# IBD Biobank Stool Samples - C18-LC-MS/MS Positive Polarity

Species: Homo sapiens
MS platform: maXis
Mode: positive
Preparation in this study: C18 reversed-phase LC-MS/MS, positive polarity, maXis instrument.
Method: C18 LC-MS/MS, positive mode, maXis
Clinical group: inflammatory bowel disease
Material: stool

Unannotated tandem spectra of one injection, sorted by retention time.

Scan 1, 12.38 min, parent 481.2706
131.038 97
144.128 108
158.995 118
184.066 101
218.116 94
221.083 97
227.108 108
229.198 115
240.877 96
250.882 104
282.959 106
299.146 108
313.169 97
383.238 102
401.060 101
464.855 99
471.163 106
481.269 999

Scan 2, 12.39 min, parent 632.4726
109.108 80
163.114 79
232.071 80
266.277 298
267.223 246
268.229 104
284.253 131
325.221 101
331.087 83
333.228 104
346.981 83
348.248 999
349.245 155
350.245 127
366.254 380
568.777 79
589.412 83
614.464 361

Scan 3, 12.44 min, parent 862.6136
149.135 29
247.243 31
252.267 85
253.264 40
256.261 33
264.265 999
265.271 143
266.271 75
282.276 179
490.493 42
502.490 146
503.490 36
504.509 31
520.503 459
521.506 199
522.513 58
844.603 73
845.613 44

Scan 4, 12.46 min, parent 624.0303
393.968 32
413.975 30
455.984 28
475.992 36
477.985 60
540.003 154
541.005 23
558.014 48
622.027 999
624.029 23

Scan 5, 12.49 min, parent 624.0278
331.951 26
351.956 20
393.967 32
413.975 23
415.968 22
455.981 25
475.989 32
477.984 51
540.002 118
558.012 54
622.024 999
624.025 26

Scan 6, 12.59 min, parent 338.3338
109.099 107
111.109 103
133.058 103
157.096 147
159.061 107
159.111 110
164.124 122
211.161 107
218.032 105
240.117 115
242.107 144
266.181 107
283.191 130
284.162 128
284.287 105
303.225 101
303.291 140
338.332 999

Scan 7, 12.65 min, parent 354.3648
123.114 48
130.118 54
133.097 51
172.108 52
196.060 56
198.209 56
200.789 55
214.211 51
215.176 52
223.155 60
247.157 55
262.223 52
263.209 61
284.226 54
284.289 403
285.292 67
296.151 51
354.364 999

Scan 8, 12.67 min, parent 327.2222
91.051 55
95.862 56
103.079 78
115.051 69
145.097 61
169.097 54
220.867 75
226.214 71
228.886 56
230.890 55
238.877 79
256.261 64
263.264 60
280.255 58
284.295 91
285.295 112
325.204 155
327.220 999

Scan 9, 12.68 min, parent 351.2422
93.069 158
125.018 176
148.078 153
150.981 135
172.169 161
173.125 169
181.096 171
184.070 153
185.128 148
187.124 138
243.176 179
256.258 138
283.151 176
284.288 999
305.206 174
308.292 174
315.182 146
349.174 140

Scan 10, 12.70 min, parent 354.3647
92.118 49
97.096 58
102.090 57
114.090 68
125.991 56
130.126 50
135.081 49
158.150 79
179.178 57
199.024 47
200.167 47
205.119 47
247.191 48
257.267 48
271.091 48
284.287 559
285.290 138
354.364 999

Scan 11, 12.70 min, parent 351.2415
46.056 271
107.083 340
109.099 325
125.020 285
144.141 256
146.133 325
151.145 246
152.148 384
178.992 246
225.116 315
254.132 340
257.140 256
257.165 340
283.961 340
284.287 999
285.181 261
309.209 463
313.202 389

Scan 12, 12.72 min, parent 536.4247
105.067 583
107.083 687
119.082 876
133.098 803
145.098 708
147.114 450
157.098 672
159.113 691
171.112 729
173.127 532
183.111 460
185.130 999
187.142 763
197.127 539
211.142 595
237.157 616
267.204 655
444.365 475

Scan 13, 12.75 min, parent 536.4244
105.068 393
107.084 648
119.083 380
133.097 384
147.113 575
149.129 368
155.082 386
157.096 999
171.112 535
173.128 492
175.142 655
177.161 432
183.111 399
187.143 398
209.127 470
224.149 389
241.186 412
444.365 852

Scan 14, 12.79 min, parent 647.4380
131.067 110
133.096 112
144.042 115
151.107 108
155.007 143
163.073 106
169.131 113
233.174 106
235.041 112
264.259 185
265.270 218
327.215 169
365.253 108
378.256 129
403.229 152
441.275 173
645.439 106
647.438 999

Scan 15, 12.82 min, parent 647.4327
138.052 137
146.090 169
189.158 115
264.254 115
291.240 127
321.229 222
323.138 123
332.136 111
343.220 121
362.251 121
371.173 113
380.274 119
385.220 115
441.271 228
444.293 143
631.407 121
645.570 127
647.432 999

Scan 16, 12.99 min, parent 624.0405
331.959 21
393.975 45
413.981 22
415.978 20
455.992 37
475.998 31
477.993 67
540.011 132
558.022 56
622.037 999
624.041 28

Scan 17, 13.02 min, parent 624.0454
393.979 27
413.986 22
415.980 20
455.998 30
476.003 39
477.999 58
540.017 118
541.022 20
558.028 42
622.043 999

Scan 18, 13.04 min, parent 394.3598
134.102 172
135.104 21
174.996 10
210.135 5
282.232 9
308.249 6
322.263 38
323.271 47
324.275 21
394.360 999

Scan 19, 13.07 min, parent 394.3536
106.066 9
134.099 174
135.103 14
282.226 6
322.259 29
323.265 43
324.269 8
394.354 999

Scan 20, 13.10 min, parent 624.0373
331.955 21
393.972 42
413.976 22
455.989 39
475.996 39
477.991 54
540.008 135
558.019 50
622.033 999
624.038 26

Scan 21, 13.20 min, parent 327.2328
115.964 60
116.977 78
158.967 105
165.118 86
186.224 159
192.874 118
201.049 65
205.888 68
210.886 119
215.893 136
220.873 80
233.900 129
235.899 101
245.884 137
256.262 70
261.897 63
325.220 126
327.232 999

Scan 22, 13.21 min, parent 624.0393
289.946 21
393.974 34
413.982 27
415.979 22
455.992 36
476.000 35
477.995 57
540.012 156
541.014 22
558.022 54
622.037 999
624.041 25

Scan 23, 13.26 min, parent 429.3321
105.069 85
131.085 104
159.077 91
160.021 85
165.094 157
167.073 169
177.101 86
184.053 85
191.108 106
203.020 90
205.019 109
205.121 116
224.118 83
238.126 98
286.163 91
352.184 87
427.308 124
429.329 999

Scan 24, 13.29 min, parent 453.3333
109.100 82
157.102 113
182.054 94
186.053 85
187.035 999
188.046 85
210.992 89
211.061 99
211.108 89
269.003 84
275.094 92
292.209 108
323.211 96
363.193 84
395.268 113
409.104 89
451.288 90
453.329 106

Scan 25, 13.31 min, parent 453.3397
157.037 71
167.105 60
186.995 63
187.038 999
187.067 59
188.042 125
189.042 97
199.003 59
201.024 58
214.084 63
303.673 63
328.192 64
343.225 55
366.216 66
405.299 57
451.253 84
451.312 72
453.344 144

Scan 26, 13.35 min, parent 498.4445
163.020 68
172.867 64
183.072 81
229.946 75
232.140 213
232.185 81
233.146 178
247.824 65
292.813 68
335.993 64
379.801 65
381.799 73
429.343 128
430.354 64
438.515 79
466.874 67
482.429 75
498.448 999

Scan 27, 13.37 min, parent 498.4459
126.897 65
148.097 70
150.068 55
158.972 63
168.086 64
177.029 61
191.101 62
195.109 63
232.141 143
250.120 66
333.016 59
335.258 59
429.339 98
429.431 55
431.345 75
479.457 56
487.842 55
498.449 999

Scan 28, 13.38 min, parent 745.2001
215.159 179
380.258 219
399.236 198
409.315 192
409.770 161
426.257 163
427.338 169
447.314 198
467.319 269
496.866 171
505.347 224
524.353 179
524.872 185
554.380 185
679.474 166
708.136 171
737.545 185
745.197 999

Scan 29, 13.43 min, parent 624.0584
290.941 21
331.967 23
351.973 23
393.985 38
415.990 23
456.003 39
476.015 39
478.008 62
540.027 136
541.027 26
558.037 63
622.053 999
624.056 29

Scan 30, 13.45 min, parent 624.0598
351.975 21
353.969 20
393.986 46
413.994 24
456.008 33
476.012 31
478.008 62
540.029 150
541.034 27
558.037 41
622.055 999
624.056 32

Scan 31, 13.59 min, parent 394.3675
116.974 109
134.104 124
140.997 100
143.002 109
144.989 102
157.009 150
161.957 100
174.993 100
176.996 136
185.019 105
199.036 172
206.124 100
233.082 117
249.193 115
259.159 105
304.247 110
379.326 164
394.366 999

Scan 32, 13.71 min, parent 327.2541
115.972 134
159.139 67
192.886 74
202.881 79
215.905 115
218.900 67
220.883 254
222.880 73
228.912 88
230.878 82
230.911 96
233.918 196
235.915 93
238.894 81
243.898 80
261.916 72
325.240 101
327.251 999

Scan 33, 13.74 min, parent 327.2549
115.972 92
117.968 104
192.886 134
194.883 95
202.882 141
210.903 92
215.906 193
217.902 107
228.913 86
233.921 121
234.915 90
235.916 182
240.893 138
243.905 92
261.918 155
263.910 100
325.238 175
327.253 999

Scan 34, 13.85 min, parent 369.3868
95.097 163
107.097 215
109.113 170
121.111 191
123.127 254
131.098 188
135.130 284
147.131 999
159.132 255
161.147 504
162.153 190
203.204 163
215.200 170
247.262 209
287.300 159
327.260 164
328.259 166
369.388 280

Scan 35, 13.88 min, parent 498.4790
143.879 85
153.035 74
155.068 73
181.983 100
203.041 81
207.158 99
209.117 81
232.153 247
267.180 114
297.971 90
319.078 83
329.206 74
381.198 76
413.170 119
415.221 90
450.466 92
496.360 83
498.475 999

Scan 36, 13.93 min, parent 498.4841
159.094 58
187.045 63
232.158 161
233.167 91
234.173 65
248.973 65
279.207 80
286.963 73
304.699 67
313.045 66
318.821 60
325.211 98
341.249 71
440.899 61
453.387 73
477.435 66
495.440 63
498.483 999

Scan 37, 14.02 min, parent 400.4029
115.980 152
131.992 180
152.029 103
159.808 127
177.009 96
221.111 96
236.175 94
244.209 96
269.021 101
311.247 103
317.021 133
330.292 103
334.220 98
335.333 101
348.031 122
355.301 103
398.375 94
400.403 999

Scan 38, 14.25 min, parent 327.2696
116.986 213
117.972 167
194.895 158
210.904 112
215.917 350
216.918 101
217.910 117
220.897 337
222.890 159
233.928 181
235.929 112
236.920 116
238.909 185
258.924 158
261.919 118
296.211 92
325.251 135
327.269 999

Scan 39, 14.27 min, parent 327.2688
116.984 87
117.975 85
118.981 88
211.914 94
215.914 190
217.913 114
220.897 125
222.888 80
230.890 150
233.930 177
235.923 192
238.908 142
243.914 156
246.909 103
261.928 259
284.203 76
325.252 88
327.269 999

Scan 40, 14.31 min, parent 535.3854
95.938 168
216.906 155
257.113 160
264.301 791
281.912 184
309.849 160
318.836 166
336.842 245
365.293 171
371.191 174
381.847 216
415.852 200
419.268 158
453.842 355
489.395 158
489.862 192
533.537 163
535.388 999

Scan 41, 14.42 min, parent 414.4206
116.067 112
119.100 83
178.999 85
189.036 111
199.094 88
214.272 90
227.135 90
239.157 85
255.187 93
271.070 91
287.260 91
345.275 81
367.172 85
370.306 127
371.358 81
405.237 81
412.250 90
414.423 999

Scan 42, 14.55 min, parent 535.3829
185.111 117
298.863 109
317.213 111
318.834 157
318.883 119
338.837 111
355.110 121
370.030 113
371.205 113
381.848 109
389.279 109
408.834 147
427.851 111
453.839 115
469.895 111
501.326 121
532.447 133
535.386 999

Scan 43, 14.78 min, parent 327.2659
115.975 171
192.892 154
210.908 138
215.911 152
217.909 128
220.890 137
222.892 275
230.899 192
232.887 124
233.927 246
238.906 116
240.904 151
243.917 203
253.932 142
261.923 132
279.939 115
325.249 209
327.267 999

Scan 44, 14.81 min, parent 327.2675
115.975 89
135.988 80
176.887 65
204.888 68
210.909 130
215.916 214
220.895 71
228.919 142
233.926 188
234.923 66
235.925 158
238.909 92
240.914 98
251.938 106
261.929 65
299.189 65
325.251 150
327.266 999

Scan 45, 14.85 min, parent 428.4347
94.961 76
135.002 76
145.025 63
155.033 82
163.040 69
165.128 69
189.027 87
203.132 71
205.775 67
208.094 65
264.975 67
292.265 67
295.113 71
305.141 67
315.217 66
336.165 71
413.402 65
428.434 999

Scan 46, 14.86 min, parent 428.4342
131.015 69
135.983 76
153.003 91
173.008 79
177.186 95
185.031 72
189.019 73
229.073 81
246.122 85
258.211 79
289.205 75
302.149 66
315.227 84
325.249 67
343.255 69
383.335 75
386.212 73
428.436 999

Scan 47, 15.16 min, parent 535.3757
164.937 91
184.119 83
228.926 78
233.098 67
256.976 69
270.106 70
271.231 76
318.821 122
320.102 92
336.833 107
354.852 78
380.841 70
381.836 70
382.842 69
408.832 158
465.943 74
533.415 83
535.375 999

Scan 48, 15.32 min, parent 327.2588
115.974 228
116.985 87
192.893 115
204.881 81
215.907 312
218.908 90
220.888 110
228.917 104
233.920 168
234.920 151
235.916 167
238.900 112
243.904 127
251.935 99
261.919 151
263.913 123
325.240 182
327.258 999

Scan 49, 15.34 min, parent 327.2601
115.974 134
192.891 109
215.909 203
220.886 241
228.918 192
230.887 102
232.883 129
233.922 257
234.923 125
235.916 108
238.905 114
261.919 111
262.919 107
263.069 111
263.918 119
264.915 105
325.244 200
327.259 999

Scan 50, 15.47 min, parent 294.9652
83.993 110
97.964 97
104.951 84
115.974 542
117.970 999
119.967 230
123.089 84
128.978 99
133.988 83
135.983 82
186.980 79
187.046 82
213.957 87
229.977 145
236.026 89
247.991 129
252.016 90
280.135 83

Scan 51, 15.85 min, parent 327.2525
115.972 223
116.979 190
117.966 191
202.878 169
210.901 151
215.906 394
217.906 155
222.879 205
228.911 228
233.918 271
235.911 359
240.892 169
245.897 159
256.902 186
261.911 148
263.907 166
325.235 150
327.251 999

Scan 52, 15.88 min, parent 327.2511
98.967 105
192.883 123
202.882 106
210.899 227
212.893 88
215.904 173
216.903 87
217.903 166
220.884 170
228.910 113
230.882 132
233.913 248
235.915 88
238.892 130
243.902 165
253.924 93
325.236 197
327.251 999

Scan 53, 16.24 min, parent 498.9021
90.977 110
158.965 999
184.890 197
199.074 97
202.900 95
226.193 141
226.881 112
226.951 428
227.281 91
252.876 173
264.895 99
300.132 100
303.094 97
308.800 104
361.801 115
382.059 93
458.215 102
497.372 104

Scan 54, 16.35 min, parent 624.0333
289.943 22
331.953 32
351.958 21
393.971 43
413.977 28
415.969 28
455.987 26
475.993 41
477.989 71
540.005 126
541.007 26
558.015 51
622.030 999
624.033 22

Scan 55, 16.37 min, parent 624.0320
393.973 22
413.977 27
415.971 23
455.986 31
475.993 37
477.989 60
540.004 136
558.016 52
622.029 999
624.032 28

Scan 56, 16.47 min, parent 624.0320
331.953 21
393.970 32
413.975 25
415.970 23
455.986 27
475.993 35
477.988 57
540.005 129
541.007 25
558.015 43
622.029 999
624.031 26

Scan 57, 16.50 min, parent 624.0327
393.969 28
413.975 21
455.986 29
475.993 28
477.988 55
540.004 110
558.015 49
622.029 999
624.032 21

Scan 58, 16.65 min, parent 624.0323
331.954 21
393.969 32
415.971 22
455.986 25
475.992 34
477.988 49
540.005 120
558.013 42
622.029 999
624.033 24

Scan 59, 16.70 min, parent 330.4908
156.863 213
172.861 679
174.898 251
180.886 119
190.873 999
200.866 249
201.867 124
202.873 355
208.883 977
210.886 123
218.870 205
226.893 627
228.875 140
236.876 161
246.862 238
254.892 214
264.871 420
282.884 283

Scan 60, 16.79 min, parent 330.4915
144.865 135
162.881 147
172.863 909
190.874 999
197.889 145
200.868 436
201.867 300
202.874 322
208.882 617
218.868 309
219.870 160
226.891 619
230.884 151
246.862 271
248.907 145
254.889 142
264.874 354
282.880 373

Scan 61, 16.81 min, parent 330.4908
156.869 361
162.878 279
172.863 222
190.871 999
200.871 141
201.863 360
202.868 265
204.863 158
208.882 501
218.867 176
226.891 347
228.869 168
236.876 265
246.864 215
254.888 258
264.872 381
282.883 217
295.192 148

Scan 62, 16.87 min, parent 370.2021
140.966 310
225.055 336
247.934 409
248.974 336
249.973 310
250.895 362
269.936 461
277.986 331
291.940 443
297.988 999
298.988 581
307.986 560
308.997 336
313.938 504
327.163 340
329.173 474
331.951 831
353.957 396

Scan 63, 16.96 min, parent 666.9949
288.888 38
393.962 43
411.971 37
413.975 36
414.836 36
442.903 45
455.993 54
477.988 77
480.397 42
482.569 41
483.933 44
539.999 145
541.012 56
558.031 38
621.673 56
622.029 999
623.033 140
624.047 60

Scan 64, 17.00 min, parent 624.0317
393.969 29
455.986 24
475.992 25
477.987 46
540.005 117
558.015 35
622.029 999

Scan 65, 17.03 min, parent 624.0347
393.969 33
455.987 24
475.992 28
477.989 48
540.005 123
558.015 36
622.030 999
624.033 24
